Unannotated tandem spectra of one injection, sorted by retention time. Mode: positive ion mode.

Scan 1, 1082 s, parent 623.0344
254.2490 : 16
269.9373 : 15
289.9428 : 18
331.9541 : 26
351.9599 : 20
393.9697 : 45
413.9771 : 25
415.9720 : 25
455.9869 : 32
475.9932 : 34
477.9888 : 53
540.0057 : 84
558.0172 : 32
623.0312 : 100

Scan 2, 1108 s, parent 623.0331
125.9918 : 12
289.9438 : 15
331.9537 : 28
351.9587 : 17
353.9547 : 11
393.9709 : 39
413.9758 : 23
415.9723 : 20
455.9885 : 24
475.9940 : 31
477.9893 : 41
540.0062 : 69
558.0178 : 26
623.0316 : 100

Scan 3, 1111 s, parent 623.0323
125.9916 : 12
289.9419 : 14
290.9268 : 12
331.9545 : 26
351.9611 : 23
393.9721 : 39
413.9771 : 26
415.9730 : 18
455.9866 : 27
475.9925 : 30
477.9891 : 42
540.0064 : 74
558.0165 : 25
623.0319 : 100

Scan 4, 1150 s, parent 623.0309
125.9915 : 11
269.9361 : 12
289.9435 : 13
331.9548 : 22
351.9594 : 17
393.9699 : 39
413.9763 : 23
415.9744 : 18
455.9865 : 25
475.9944 : 31
477.9895 : 41
540.0062 : 76
558.0159 : 28
623.0312 : 100

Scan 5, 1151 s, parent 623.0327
269.9368 : 15
289.9432 : 21
290.9271 : 14
331.9548 : 28
351.9599 : 22
393.9708 : 42
413.9763 : 28
415.9713 : 23
455.9876 : 30
475.9938 : 34
477.9890 : 49
540.0052 : 86
558.0169 : 35
623.0314 : 100

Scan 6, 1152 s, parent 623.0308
269.9364 : 15
289.9441 : 20
291.9393 : 14
331.9540 : 28
351.9603 : 16
393.9709 : 41
413.9769 : 31
415.9735 : 24
455.9880 : 29
475.9927 : 31
477.9895 : 54
540.0060 : 90
558.0166 : 29
623.0323 : 100

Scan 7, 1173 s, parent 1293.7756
226.1187 : 12
407.1926 : 100
408.1957 : 19
409.1989 : 3
520.2780 : 7
591.3136 : 3
998.6196 : 3
1293.7732 : 79

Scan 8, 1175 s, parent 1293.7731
226.1184 : 16
407.1928 : 100
408.1963 : 23
409.1996 : 3
520.2781 : 7
591.3159 : 5
1034.1404 : 4
1173.6984 : 3
1293.7749 : 90

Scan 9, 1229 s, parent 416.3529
121.0645 : 13
167.0598 : 12
185.0710 : 15
211.0874 : 14
223.0866 : 15
416.3522 : 100

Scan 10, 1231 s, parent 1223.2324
244.1290 : 70
245.1319 : 9
357.2127 : 14
450.2318 : 3
975.5592 : 4
1044.6338 : 5
1045.1307 : 8
1045.6315 : 4
1074.6238 : 3
1211.7385 : 4
1212.2450 : 6
1212.7455 : 5
1223.2334 : 100

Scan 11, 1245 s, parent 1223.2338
244.1294 : 68
245.1315 : 8
357.2127 : 9
974.5613 : 4
1044.6310 : 6
1045.1306 : 8
1212.2435 : 5
1223.2328 : 100

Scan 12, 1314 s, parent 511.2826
81.0694 : 55
109.1006 : 66
126.0177 : 87
164.0347 : 100
254.2469 : 62
256.2628 : 86
283.2647 : 60
328.2977 : 69
509.5848 : 98

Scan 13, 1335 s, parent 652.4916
620.4646 : 5
652.4902 : 100

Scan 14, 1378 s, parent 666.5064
282.2781 : 9
634.4778 : 5
635.4836 : 4
666.5051 : 100

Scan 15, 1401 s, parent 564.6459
280.2644 : 6
294.2792 : 17
308.2933 : 6
312.2892 : 5
326.3058 : 3
564.6428 : 100

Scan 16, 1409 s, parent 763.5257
101.0709 : 17
173.0942 : 4
257.0785 : 3
272.1015 : 5
763.5248 : 100

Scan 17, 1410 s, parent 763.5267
101.0704 : 8
173.0932 : 4
257.0768 : 3
272.1019 : 5
340.1629 : 2
763.5244 : 100

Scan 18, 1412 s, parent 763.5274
101.0709 : 4
173.0934 : 5
218.0537 : 1
257.0786 : 3
272.1019 : 3
340.1654 : 2
763.5250 : 100

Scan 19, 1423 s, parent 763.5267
173.0922 : 5
272.1019 : 5
763.5271 : 100

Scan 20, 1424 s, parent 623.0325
289.9421 : 19
331.9540 : 26
351.9599 : 24
393.9710 : 43
413.9785 : 34
455.9866 : 27
475.9924 : 41
477.9892 : 53
540.0042 : 89
558.0162 : 39
623.0307 : 100

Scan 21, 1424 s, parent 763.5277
173.0928 : 5
763.5261 : 100

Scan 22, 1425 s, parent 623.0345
289.9435 : 16
331.9565 : 34
351.9600 : 20
393.9716 : 42
415.9738 : 27
455.9864 : 24
475.9935 : 38
477.9915 : 42
540.0058 : 77
558.0171 : 26
623.0316 : 100

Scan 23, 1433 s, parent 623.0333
291.9380 : 16
331.9543 : 23
351.9573 : 15
393.9697 : 46
413.9738 : 23
415.9716 : 20
455.9865 : 28
475.9948 : 28
477.9903 : 36
540.0061 : 82
558.0188 : 27
623.0304 : 100

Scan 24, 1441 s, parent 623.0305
269.9381 : 11
289.9429 : 21
291.9380 : 13
331.9557 : 31
351.9587 : 27
393.9707 : 43
413.9768 : 27
415.9711 : 20
455.9867 : 24
475.9914 : 34
477.9894 : 48
540.0064 : 93
558.0157 : 33
623.0317 : 100

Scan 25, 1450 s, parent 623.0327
269.9363 : 12
289.9431 : 22
291.9395 : 12
331.9512 : 30
351.9617 : 24
393.9704 : 49
413.9781 : 29
415.9715 : 25
455.9886 : 32
475.9924 : 38
477.9891 : 38
540.0062 : 74
558.0156 : 34
623.0297 : 100

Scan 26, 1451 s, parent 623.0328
125.9912 : 12
269.9373 : 15
289.9430 : 15
331.9524 : 24
351.9587 : 17
393.9706 : 43
413.9765 : 24
415.9703 : 19
455.9877 : 29
475.9930 : 36
477.9891 : 42
540.0057 : 77
558.0181 : 35
623.0309 : 100

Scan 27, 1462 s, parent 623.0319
269.9373 : 12
289.9421 : 11
331.9542 : 21
351.9610 : 16
393.9705 : 36
395.9687 : 11
413.9761 : 18
415.9706 : 16
455.9876 : 28
475.9944 : 34
477.9893 : 39
540.0068 : 81
558.0162 : 26
623.0312 : 100

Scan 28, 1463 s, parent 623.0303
269.9376 : 18
289.9428 : 27
291.9377 : 13
331.9538 : 35
351.9601 : 22
393.9712 : 46
413.9785 : 28
415.9718 : 26
455.9883 : 34
475.9924 : 37
477.9904 : 47
540.0066 : 91
558.0165 : 32
623.0319 : 100

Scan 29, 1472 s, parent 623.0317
289.9433 : 18
290.9270 : 11
331.9546 : 30
333.9508 : 10
351.9611 : 16
393.9718 : 41
413.9768 : 24
415.9711 : 19
455.9861 : 24
475.9933 : 27
477.9888 : 37
540.0067 : 74
558.0176 : 25
623.0320 : 100

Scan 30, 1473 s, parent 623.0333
125.9907 : 13
289.9436 : 22
329.9562 : 13
331.9541 : 22
351.9594 : 18
393.9709 : 39
413.9760 : 24
415.9731 : 19
455.9868 : 25
475.9937 : 34
477.9915 : 47
540.0055 : 79
558.0187 : 28
623.0305 : 100

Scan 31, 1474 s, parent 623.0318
269.9374 : 13
289.9430 : 17
291.9382 : 13
331.9549 : 32
351.9617 : 17
393.9701 : 43
413.9765 : 28
415.9728 : 19
455.9894 : 22
475.9930 : 36
477.9894 : 46
540.0069 : 72
558.0156 : 31
623.0317 : 100

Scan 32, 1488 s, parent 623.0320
125.9917 : 14
269.9365 : 15
289.9438 : 17
331.9535 : 22
351.9602 : 21
393.9707 : 40
413.9757 : 21
415.9730 : 19
455.9871 : 25
475.9935 : 32
477.9894 : 41
540.0070 : 87
558.0180 : 32
623.0307 : 100

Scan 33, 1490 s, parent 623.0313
289.9427 : 17
331.9544 : 23
351.9615 : 14
353.9536 : 10
393.9708 : 42
413.9772 : 25
415.9733 : 21
455.9883 : 26
475.9956 : 27
477.9897 : 42
540.0061 : 84
541.0127 : 10
558.0176 : 31
623.0333 : 100

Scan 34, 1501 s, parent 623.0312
269.9367 : 9
287.9477 : 10
289.9436 : 14
331.9543 : 24
351.9611 : 19
393.9718 : 36
413.9785 : 20
415.9736 : 19
455.9880 : 28
475.9942 : 37
477.9907 : 37
540.0060 : 73
558.0168 : 20
623.0327 : 100

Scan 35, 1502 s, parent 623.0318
269.9371 : 17
289.9420 : 23
290.9267 : 16
331.9528 : 36
351.9585 : 23
393.9703 : 59
413.9778 : 28
415.9736 : 28
455.9891 : 38
475.9938 : 39
477.9890 : 55
540.0049 : 86
558.0170 : 36
623.0311 : 100

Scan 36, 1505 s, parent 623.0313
125.9907 : 13
289.9427 : 16
331.9528 : 30
351.9610 : 20
393.9703 : 42
413.9779 : 26
415.9722 : 21
455.9892 : 27
475.9922 : 35
477.9896 : 54
540.0052 : 75
558.0156 : 26
623.0314 : 100

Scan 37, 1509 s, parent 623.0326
331.9550 : 28
351.9638 : 23
393.9705 : 38
413.9795 : 27
415.9724 : 23
455.9891 : 22
475.9947 : 28
477.9895 : 52
540.0062 : 92
558.0162 : 30
623.0317 : 100

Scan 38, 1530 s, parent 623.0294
125.9926 : 17
289.9422 : 18
331.9545 : 15
351.9564 : 14
393.9724 : 38
413.9749 : 25
455.9852 : 21
475.9963 : 27
477.9911 : 36
540.0066 : 69
558.0148 : 25
623.0303 : 100

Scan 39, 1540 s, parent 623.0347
125.9912 : 13
351.9606 : 16
393.9704 : 44
413.9780 : 30
455.9870 : 18
475.9969 : 22
477.9902 : 29
540.0063 : 70
558.0177 : 30
623.0341 : 100

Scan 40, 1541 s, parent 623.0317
331.9552 : 19
393.9722 : 25
413.9776 : 14
455.9891 : 29
475.9933 : 22
477.9887 : 29
540.0056 : 64
558.0159 : 15
623.0312 : 100

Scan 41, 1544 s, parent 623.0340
125.9919 : 17
269.9381 : 17
291.9405 : 19
331.9538 : 29
351.9620 : 24
393.9727 : 37
413.9756 : 23
415.9730 : 31
455.9874 : 25
475.9934 : 34
477.9909 : 46
540.0064 : 85
558.0181 : 25
623.0331 : 100

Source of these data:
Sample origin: Pseudoalteromonas
Instrument: impact II
Material: bacterial culture from coral isolate
Extract: fresh (wet) material
